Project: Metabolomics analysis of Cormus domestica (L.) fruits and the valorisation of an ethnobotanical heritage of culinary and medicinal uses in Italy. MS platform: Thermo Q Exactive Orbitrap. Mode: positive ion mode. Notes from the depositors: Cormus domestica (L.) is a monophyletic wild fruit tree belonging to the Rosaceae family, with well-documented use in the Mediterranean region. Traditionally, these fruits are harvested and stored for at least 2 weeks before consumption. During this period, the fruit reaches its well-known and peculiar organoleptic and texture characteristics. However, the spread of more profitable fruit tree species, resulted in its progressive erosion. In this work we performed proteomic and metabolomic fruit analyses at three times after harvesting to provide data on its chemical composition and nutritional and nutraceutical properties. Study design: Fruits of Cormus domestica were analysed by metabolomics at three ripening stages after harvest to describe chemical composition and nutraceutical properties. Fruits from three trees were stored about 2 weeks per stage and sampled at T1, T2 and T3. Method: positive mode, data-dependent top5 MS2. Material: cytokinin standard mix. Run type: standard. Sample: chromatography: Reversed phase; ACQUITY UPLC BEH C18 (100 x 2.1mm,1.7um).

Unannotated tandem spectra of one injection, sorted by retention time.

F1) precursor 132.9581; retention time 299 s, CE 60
peak 56.942 / 96
peak 59.930 / 34
peak 68.982 / 121
peak 72.937 / 92
peak 86.993 / 442
peak 90.948 / 96
peak 91.024 / 38
peak 104.963 / 54
peak 105.003 / 999
peak 105.070 / 47
peak 109.035 / 31
peak 118.967 / 33
peak 119.019 / 241
peak 122.974 / 35
peak 123.014 / 257
peak 128.020 / 22

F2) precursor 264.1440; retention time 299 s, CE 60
peak 67.054 / 715
peak 74.964 / 740
peak 138.182 / 756
peak 215.832 / 999

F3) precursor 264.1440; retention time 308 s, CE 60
peak 57.070 / 827
peak 67.054 / 630
peak 73.969 / 534
peak 79.054 / 907
peak 84.960 / 999
peak 159.808 / 627
peak 213.058 / 729

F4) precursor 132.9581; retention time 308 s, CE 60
peak 56.942 / 94
peak 59.930 / 54
peak 68.982 / 127
peak 72.937 / 74
peak 86.993 / 428
peak 90.948 / 79
peak 91.024 / 50
peak 104.963 / 40
peak 105.003 / 999
peak 105.070 / 51
peak 109.035 / 23
peak 118.968 / 37
peak 119.019 / 238
peak 122.974 / 22
peak 123.014 / 227

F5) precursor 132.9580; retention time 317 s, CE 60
peak 56.942 / 98
peak 59.930 / 44
peak 68.982 / 134
peak 72.937 / 96
peak 86.993 / 472
peak 90.948 / 71
peak 91.024 / 38
peak 91.054 / 24
peak 104.963 / 28
peak 105.003 / 999
peak 105.070 / 49
peak 109.035 / 22
peak 118.967 / 34
peak 119.019 / 265
peak 122.974 / 26
peak 123.014 / 241

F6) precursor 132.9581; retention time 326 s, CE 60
peak 56.942 / 90
peak 59.930 / 34
peak 68.982 / 123
peak 72.937 / 72
peak 86.993 / 442
peak 90.948 / 84
peak 91.024 / 47
peak 104.963 / 34
peak 105.003 / 999
peak 105.070 / 51
peak 109.035 / 28
peak 118.967 / 29
peak 119.019 / 235
peak 122.974 / 21
peak 123.014 / 240

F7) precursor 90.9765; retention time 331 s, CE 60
peak 59.049 / 603
peak 65.038 / 999

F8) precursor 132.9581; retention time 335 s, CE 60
peak 56.942 / 81
peak 59.930 / 34
peak 68.982 / 134
peak 72.937 / 70
peak 86.993 / 441
peak 90.948 / 65
peak 91.024 / 43
peak 91.054 / 22
peak 104.963 / 38
peak 105.003 / 999
peak 105.070 / 59
peak 109.035 / 27
peak 118.967 / 31
peak 119.019 / 220
peak 122.974 / 20
peak 123.014 / 248

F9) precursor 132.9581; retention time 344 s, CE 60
peak 56.942 / 82
peak 59.930 / 42
peak 68.982 / 115
peak 72.937 / 74
peak 77.008 / 21
peak 86.993 / 433
peak 90.948 / 73
peak 91.024 / 36
peak 91.054 / 24
peak 104.963 / 36
peak 105.003 / 999
peak 105.070 / 59
peak 109.035 / 23
peak 118.967 / 28
peak 119.019 / 242
peak 122.974 / 26
peak 123.014 / 241

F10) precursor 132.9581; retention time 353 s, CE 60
peak 56.942 / 84
peak 59.930 / 38
peak 68.982 / 122
peak 72.937 / 61
peak 86.993 / 428
peak 90.948 / 53
peak 91.024 / 35
peak 91.054 / 26
peak 104.963 / 30
peak 105.003 / 999
peak 105.070 / 63
peak 109.035 / 24
peak 118.968 / 29
peak 119.019 / 234
peak 122.974 / 24
peak 123.014 / 250

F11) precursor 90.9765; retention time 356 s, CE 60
peak 59.049 / 424
peak 65.039 / 999

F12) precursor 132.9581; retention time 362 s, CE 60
peak 56.942 / 67
peak 59.930 / 44
peak 68.982 / 121
peak 72.937 / 54
peak 86.993 / 451
peak 90.948 / 53
peak 91.024 / 50
peak 91.054 / 37
peak 101.009 / 23
peak 104.964 / 27
peak 105.003 / 999
peak 105.070 / 85
peak 109.035 / 27
peak 118.967 / 29
peak 119.019 / 256
peak 123.014 / 247

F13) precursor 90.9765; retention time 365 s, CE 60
peak 59.049 / 566
peak 65.039 / 999
peak 80.067 / 188

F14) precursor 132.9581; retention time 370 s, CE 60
peak 56.942 / 68
peak 59.930 / 45
peak 68.982 / 140
peak 72.937 / 56
peak 86.993 / 421
peak 90.948 / 56
peak 91.024 / 45
peak 101.009 / 21
peak 104.963 / 27
peak 105.003 / 999
peak 105.070 / 44
peak 109.035 / 24
peak 118.967 / 27
peak 119.019 / 245
peak 123.014 / 249
peak 128.019 / 20

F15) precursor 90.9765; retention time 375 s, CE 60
peak 59.049 / 480
peak 65.039 / 999

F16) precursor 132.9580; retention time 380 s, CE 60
peak 56.942 / 75
peak 59.930 / 39
peak 68.982 / 146
peak 72.937 / 65
peak 86.993 / 427
peak 90.948 / 51
peak 91.024 / 47
peak 104.963 / 33
peak 105.003 / 999
peak 105.070 / 34
peak 109.035 / 26
peak 118.968 / 29
peak 119.019 / 246
peak 122.974 / 21
peak 123.014 / 223

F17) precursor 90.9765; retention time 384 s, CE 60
peak 59.049 / 758
peak 65.039 / 999
peak 76.985 / 259

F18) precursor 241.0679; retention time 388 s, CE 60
peak 55.054 / 484
peak 57.070 / 614
peak 67.054 / 784
peak 69.070 / 464
peak 79.054 / 811
peak 81.070 / 999
peak 91.054 / 759
peak 93.070 / 960
peak 95.049 / 503
peak 95.085 / 765
peak 97.101 / 458
peak 109.101 / 477
peak 121.102 / 719
peak 123.081 / 471
peak 135.117 / 361
peak 165.070 / 659
peak 181.047 / 787
peak 241.067 / 523

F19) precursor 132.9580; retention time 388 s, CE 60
peak 56.942 / 65
peak 59.930 / 35
peak 68.982 / 144
peak 72.937 / 53
peak 77.009 / 21
peak 86.993 / 478
peak 90.948 / 52
peak 91.024 / 47
peak 105.003 / 999
peak 105.070 / 27
peak 109.035 / 27
peak 118.967 / 32
peak 119.019 / 237
peak 123.014 / 255

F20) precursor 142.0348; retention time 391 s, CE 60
peak 56.942 / 516
peak 59.930 / 80
peak 64.927 / 678
peak 68.982 / 135
peak 72.937 / 381
peak 82.014 / 53
peak 86.993 / 582
peak 90.948 / 189
peak 100.024 / 541
peak 100.895 / 75
peak 105.003 / 999
peak 113.964 / 428
peak 114.964 / 333
peak 118.035 / 241
peak 119.019 / 110
peak 123.014 / 246
peak 128.019 / 494
peak 131.975 / 235

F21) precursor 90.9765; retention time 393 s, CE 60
peak 52.947 / 318
peak 55.054 / 400
peak 59.049 / 775
peak 62.982 / 519
peak 65.039 / 999
peak 70.006 / 298

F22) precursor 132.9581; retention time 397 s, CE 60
peak 56.942 / 69
peak 59.930 / 33
peak 68.982 / 137
peak 72.937 / 47
peak 86.993 / 453
peak 90.948 / 52
peak 91.024 / 45
peak 101.008 / 24
peak 104.963 / 22
peak 105.003 / 999
peak 105.070 / 26
peak 109.035 / 23
peak 118.967 / 29
peak 119.019 / 225
peak 123.014 / 248

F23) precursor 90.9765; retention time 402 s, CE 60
peak 59.049 / 999
peak 62.982 / 409
peak 65.039 / 966
peak 72.089 / 368
peak 88.045 / 424

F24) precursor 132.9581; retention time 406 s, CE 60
peak 56.942 / 53
peak 59.930 / 40
peak 68.982 / 144
peak 72.937 / 45
peak 77.008 / 20
peak 86.993 / 455
peak 90.948 / 31
peak 91.024 / 38
peak 101.008 / 23
peak 104.964 / 24
peak 105.003 / 999
peak 105.070 / 31
peak 109.035 / 22
peak 118.967 / 31
peak 119.019 / 250
peak 123.014 / 256
peak 128.019 / 21

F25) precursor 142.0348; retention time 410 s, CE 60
peak 56.942 / 429
peak 64.927 / 551
peak 68.982 / 168
peak 72.937 / 236
peak 82.014 / 87
peak 86.993 / 535
peak 90.948 / 127
peak 100.024 / 530
peak 100.895 / 87
peak 105.003 / 999
peak 113.964 / 339
peak 114.964 / 154
peak 118.035 / 250
peak 118.968 / 91
peak 119.019 / 119
peak 123.014 / 210
peak 128.019 / 552
peak 131.974 / 202

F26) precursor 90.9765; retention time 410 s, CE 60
peak 59.049 / 913
peak 62.982 / 675
peak 65.039 / 999

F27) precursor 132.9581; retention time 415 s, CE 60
peak 56.942 / 46
peak 59.930 / 37
peak 68.982 / 143
peak 72.937 / 44
peak 86.993 / 428
peak 90.948 / 31
peak 91.024 / 45
peak 104.963 / 22
peak 105.003 / 999
peak 109.035 / 20
peak 118.967 / 28
peak 119.019 / 249
peak 123.014 / 246
peak 128.019 / 21

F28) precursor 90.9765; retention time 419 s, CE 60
peak 59.049 / 718
peak 62.982 / 807
peak 65.039 / 999
peak 73.065 / 531
peak 76.006 / 351

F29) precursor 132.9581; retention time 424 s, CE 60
peak 56.942 / 55
peak 59.930 / 35
peak 68.982 / 149
peak 72.937 / 43
peak 86.993 / 455
peak 90.948 / 43
peak 91.024 / 49
peak 104.963 / 22
peak 105.003 / 999
peak 105.070 / 22
peak 109.035 / 24
peak 118.968 / 30
peak 119.019 / 262
peak 123.014 / 254

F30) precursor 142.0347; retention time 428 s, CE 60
peak 56.942 / 381
peak 59.930 / 74
peak 64.927 / 502
peak 68.982 / 171
peak 72.937 / 291
peak 86.993 / 547
peak 90.948 / 184
peak 100.024 / 582
peak 100.895 / 123
peak 105.003 / 999
peak 113.964 / 271
peak 114.964 / 152
peak 118.035 / 244
peak 118.968 / 70
peak 119.019 / 104
peak 123.014 / 258
peak 128.019 / 530
peak 131.974 / 217

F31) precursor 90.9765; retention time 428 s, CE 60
peak 55.908 / 226
peak 59.049 / 513
peak 62.982 / 380
peak 65.039 / 999

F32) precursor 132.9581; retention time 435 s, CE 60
peak 56.942 / 36
peak 59.930 / 41
peak 68.982 / 126
peak 72.937 / 29
peak 77.008 / 20
peak 86.993 / 473
peak 90.948 / 28
peak 91.024 / 46
peak 101.008 / 21
peak 105.003 / 999
peak 105.070 / 28
peak 109.035 / 26
peak 118.967 / 28
peak 119.019 / 251
peak 123.014 / 231

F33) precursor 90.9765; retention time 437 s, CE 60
peak 59.049 / 597
peak 62.982 / 665
peak 65.039 / 999

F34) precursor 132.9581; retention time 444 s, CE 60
peak 56.942 / 38
peak 59.930 / 38
peak 68.982 / 133
peak 72.937 / 35
peak 86.993 / 458
peak 90.948 / 32
peak 91.024 / 50
peak 104.964 / 20
peak 105.003 / 999
peak 105.070 / 45
peak 109.035 / 28
peak 118.968 / 25
peak 119.019 / 256
peak 123.014 / 258

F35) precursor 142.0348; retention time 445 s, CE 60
peak 56.942 / 290
peak 59.930 / 61
peak 64.927 / 385
peak 68.982 / 166
peak 72.937 / 197
peak 82.014 / 92
peak 86.993 / 479
peak 90.948 / 136
peak 100.024 / 484
peak 100.894 / 82
peak 105.003 / 999
peak 113.964 / 226
peak 114.964 / 134
peak 118.035 / 271
peak 119.019 / 122
peak 123.014 / 190
peak 128.019 / 452
peak 131.975 / 109

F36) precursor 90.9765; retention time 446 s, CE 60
peak 59.049 / 999
peak 62.982 / 170
peak 65.038 / 244

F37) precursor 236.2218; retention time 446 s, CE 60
peak 56.050 / 937
peak 57.070 / 624
peak 58.999 / 500
peak 59.049 / 575
peak 66.046 / 425
peak 73.024 / 451
peak 73.971 / 436
peak 84.960 / 637
peak 104.071 / 999
peak 159.065 / 667

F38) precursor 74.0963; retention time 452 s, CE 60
peak 56.050 / 16
peak 74.097 / 999

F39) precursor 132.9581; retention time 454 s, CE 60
peak 56.942 / 41
peak 59.930 / 41
peak 68.982 / 137
peak 72.937 / 37
peak 86.993 / 427
peak 90.948 / 32
peak 91.024 / 40
peak 101.008 / 23
peak 105.003 / 999
peak 105.070 / 27
peak 109.035 / 28
peak 118.967 / 30
peak 119.019 / 253
peak 123.014 / 242

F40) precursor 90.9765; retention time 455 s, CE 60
peak 59.049 / 636
peak 62.982 / 365
peak 65.039 / 999
peak 65.970 / 293

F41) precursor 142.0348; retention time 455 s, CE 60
peak 56.942 / 284
peak 64.927 / 397
peak 68.982 / 177
peak 72.937 / 220
peak 82.014 / 70
peak 86.993 / 519
peak 90.948 / 140
peak 100.024 / 493
peak 100.895 / 96
peak 105.003 / 999
peak 113.964 / 177
peak 114.964 / 115
peak 118.035 / 243
peak 118.968 / 56
peak 119.019 / 110
peak 123.014 / 223
peak 128.019 / 478
peak 131.974 / 90

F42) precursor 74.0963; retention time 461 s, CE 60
peak 56.050 / 14
peak 74.096 / 999

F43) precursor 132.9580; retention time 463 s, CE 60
peak 56.942 / 51
peak 59.930 / 34
peak 68.982 / 147
peak 72.937 / 35
peak 77.008 / 24
peak 86.993 / 450
peak 90.948 / 37
peak 91.024 / 49
peak 101.008 / 22
peak 104.963 / 21
peak 105.003 / 999
peak 105.070 / 20
peak 109.035 / 26
peak 118.968 / 24
peak 119.019 / 254
peak 123.014 / 250

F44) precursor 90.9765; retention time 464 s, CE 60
peak 59.049 / 804
peak 62.982 / 865
peak 65.039 / 999

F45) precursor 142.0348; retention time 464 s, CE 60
peak 56.942 / 272
peak 59.930 / 65
peak 64.927 / 284
peak 68.982 / 189
peak 72.937 / 182
peak 86.993 / 533
peak 90.948 / 97
peak 100.024 / 544
peak 100.895 / 91
peak 105.003 / 999
peak 113.964 / 215
peak 114.964 / 153
peak 118.035 / 286
peak 118.967 / 60
peak 119.019 / 94
peak 123.014 / 211
peak 128.019 / 494
peak 131.974 / 144

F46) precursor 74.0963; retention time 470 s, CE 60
peak 56.050 / 15
peak 74.097 / 999

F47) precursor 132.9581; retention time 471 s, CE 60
peak 56.942 / 39
peak 59.930 / 36
peak 68.982 / 136
peak 72.937 / 33
peak 86.993 / 427
peak 90.948 / 30
peak 91.024 / 41
peak 101.009 / 22
peak 104.964 / 24
peak 105.003 / 999
peak 109.035 / 28
peak 119.019 / 270
peak 123.014 / 261

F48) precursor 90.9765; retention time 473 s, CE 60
peak 52.959 / 264
peak 59.049 / 787
peak 62.982 / 459
peak 64.037 / 275
peak 65.039 / 999
peak 73.084 / 498

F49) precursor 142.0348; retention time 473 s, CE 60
peak 56.942 / 291
peak 64.927 / 250
peak 68.982 / 140
peak 72.937 / 207
peak 82.014 / 50
peak 86.993 / 497
peak 90.948 / 109
peak 100.024 / 510
peak 100.895 / 97
peak 105.003 / 999
peak 113.964 / 189
peak 114.964 / 80
peak 118.035 / 230
peak 118.967 / 84
peak 119.019 / 72
peak 123.014 / 226
peak 128.019 / 487
peak 131.974 / 132

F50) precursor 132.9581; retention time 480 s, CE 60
peak 56.942 / 46
peak 59.930 / 37
peak 68.982 / 140
peak 72.937 / 34
peak 86.993 / 438
peak 90.948 / 33
peak 91.024 / 47
peak 101.009 / 23
peak 104.964 / 22
peak 105.003 / 999
peak 109.034 / 25
peak 118.967 / 21
peak 119.019 / 255
peak 123.014 / 247

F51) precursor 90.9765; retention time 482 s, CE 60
peak 52.999 / 231
peak 59.049 / 916
peak 62.982 / 480
peak 65.039 / 999

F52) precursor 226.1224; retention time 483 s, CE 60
peak 65.039 / 54
peak 91.054 / 999
peak 148.076 / 20
peak 181.101 / 33
peak 226.123 / 25

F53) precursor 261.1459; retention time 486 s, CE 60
peak 56.965 / 32
peak 57.070 / 19
peak 67.054 / 31
peak 70.065 / 30
peak 74.096 / 34
peak 84.960 / 24
peak 91.054 / 34
peak 107.050 / 31
peak 149.023 / 29
peak 207.185 / 24
peak 261.149 / 999

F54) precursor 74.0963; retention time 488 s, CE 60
peak 56.050 / 18
peak 74.097 / 999

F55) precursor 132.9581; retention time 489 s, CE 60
peak 56.942 / 48
peak 59.930 / 33
peak 68.982 / 134
peak 72.937 / 36
peak 86.993 / 441
peak 90.948 / 31
peak 91.024 / 49
peak 101.008 / 21
peak 105.003 / 999
peak 109.035 / 26
peak 118.967 / 30
peak 119.019 / 280
peak 123.014 / 234

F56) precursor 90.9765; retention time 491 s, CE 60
peak 52.007 / 373
peak 54.018 / 366
peak 59.049 / 842
peak 62.982 / 991
peak 65.039 / 999
peak 79.877 / 434
peak 84.089 / 509

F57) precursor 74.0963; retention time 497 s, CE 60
peak 56.050 / 15
peak 74.097 / 999

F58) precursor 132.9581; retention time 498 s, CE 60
peak 56.942 / 52
peak 59.930 / 35
peak 68.982 / 138
peak 72.937 / 43
peak 77.008 / 21
peak 86.993 / 474
peak 90.948 / 31
peak 91.024 / 48
peak 105.003 / 999
peak 109.035 / 22
peak 118.967 / 25
peak 119.019 / 261
peak 123.014 / 232

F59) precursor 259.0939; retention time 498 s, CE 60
peak 50.965 / 260
peak 55.054 / 612
peak 56.965 / 345
peak 58.033 / 294
peak 62.021 / 244
peak 67.054 / 440
peak 83.049 / 503
peak 84.960 / 421
peak 91.054 / 525
peak 101.060 / 495
peak 105.070 / 400
peak 128.062 / 430
peak 129.055 / 519
peak 146.061 / 502
peak 165.070 / 546
peak 185.030 / 491
peak 259.094 / 999

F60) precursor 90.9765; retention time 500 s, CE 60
peak 54.994 / 317
peak 59.049 / 539
peak 62.982 / 999
peak 65.039 / 897
